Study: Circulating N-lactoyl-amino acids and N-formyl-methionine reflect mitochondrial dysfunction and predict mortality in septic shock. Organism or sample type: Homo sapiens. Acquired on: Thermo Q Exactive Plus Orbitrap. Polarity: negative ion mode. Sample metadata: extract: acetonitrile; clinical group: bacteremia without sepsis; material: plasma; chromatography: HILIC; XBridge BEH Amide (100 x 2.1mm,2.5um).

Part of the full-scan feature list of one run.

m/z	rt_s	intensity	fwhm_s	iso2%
555.060	114	9.9e4	8	-
156.001	114	8.6e4	14	-
211.030	114	7.9e4	11	-
425.078	114	7.5e4	6	-
369.034	114	7.4e4	10	-
466.060	115	5.9e5	11	8
96.960	115	3.1e5	14	-
391.286	115	2.1e5	25	-
367.037	115	2.0e5	11	-
197.118	115	1.2e5	19	-
160.040	115	8.3e4	13	-
374.082	115	8.1e4	30	-
153.056	115	6.7e4	45	-
233.093	115	6.2e4	14	-
242.176	117	3.2e5	23	-
197.043	117	7.7e4	13	-
348.024	117	6.7e4	10	-
199.109	118	7.1e4	12	-
149.061	118	6.5e4	23	-
214.055	119	2.3e5	13	-
346.027	119	1.9e5	12	-
200.129	119	7.2e4	26	-
271.094	119	7.0e4	11	-
108.054	119	6.8e4	20	-
146.082	119	6.4e4	11	-
392.289	119	6.4e4	29	-
127.076	120	3.5e5	16	-
321.156	120	2.4e5	21	-
451.307	120	2.2e5	24	-
165.125	120	1.7e5	7	-
809.348	120	1.7e5	15	-
221.067	120	1.4e5	17	-
218.013	120	1.3e5	18	-
337.123	120	1.3e5	19	-
163.051	120	8.7e4	12	-
171.066	120	6.7e4	20	-
119.050	121	9.1e5	20	-
178.015	121	1.3e5	18	-
102.020	121	1.0e5	17	-
369.155	121	9.8e4	44	-
331.119	121	9.1e4	13	-
115.036	121	8.5e4	16	-
476.113	121	7.5e4	8	-
134.047	121	6.7e4	32	-
136.991	121	6.6e4	11	-
198.041	123	2.4e5	16	-
410.987	123	1.9e5	7	-
412.985	123	1.8e5	7	-
213.008	123	7.5e4	13	-
389.270	123	6.5e4	20	-
127.040	125	5.3e5	29	-
165.050	125	2.8e5	19	-
165.063	125	2.4e5	18	-
125.036	125	2.2e5	17	-
165.127	125	1.6e5	11	-
393.969	125	8.6e4	6	-
78.917	125	7.4e4	12	-
373.982	126	2.9e5	16	108
331.130	126	2.3e5	29	-
317.099	126	1.1e5	13	-
139.004	126	9.4e4	16	-
247.059	126	8.9e4	17	-
470.003	126	8.4e4	13	-
189.004	126	8.3e4	17	-
114.986	126	6.7e4	12	-
142.917	127	5.1e5	14	-
103.040	127	4.6e5	13	-
71.014	127	4.4e5	12	-
145.087	127	3.3e5	35	-
344.052	127	1.6e5	20	-
133.051	127	1.2e5	16	-
566.047	127	7.4e4	11	-
345.156	127	7.0e4	42	-
169.051	127	6.6e4	26	-
427.097	127	6.3e4	10	-
178.844	129	9.8e5	14	-
115.004	129	6.4e5	12	-
140.919	129	5.1e5	13	-
337.004	129	4.8e5	12	87
117.056	129	3.6e5	11	-
99.046	129	2.4e5	12	-
559.103	129	1.2e5	11	-
171.030	129	1.1e5	14	-
861.549	129	9.8e4	13	-
561.101	129	9.6e4	13	-
184.823	129	7.8e4	10	-
472.001	129	7.8e4	16	-
549.098	129	6.7e4	16	-
190.072	129	6.7e4	10	-
568.045	129	6.5e4	13	-
180.842	130	9.4e5	16	-
385.063	130	3.0e5	16	-
419.047	130	1.9e5	16	-
182.825	130	1.6e5	10	-
413.055	130	1.1e5	14	-
477.149	130	9.3e4	13	-
479.149	130	9.1e4	12	-
102.038	130	6.0e4	44	-
181.842	131	1.2e5	13	-
226.120	131	9.9e4	16	-
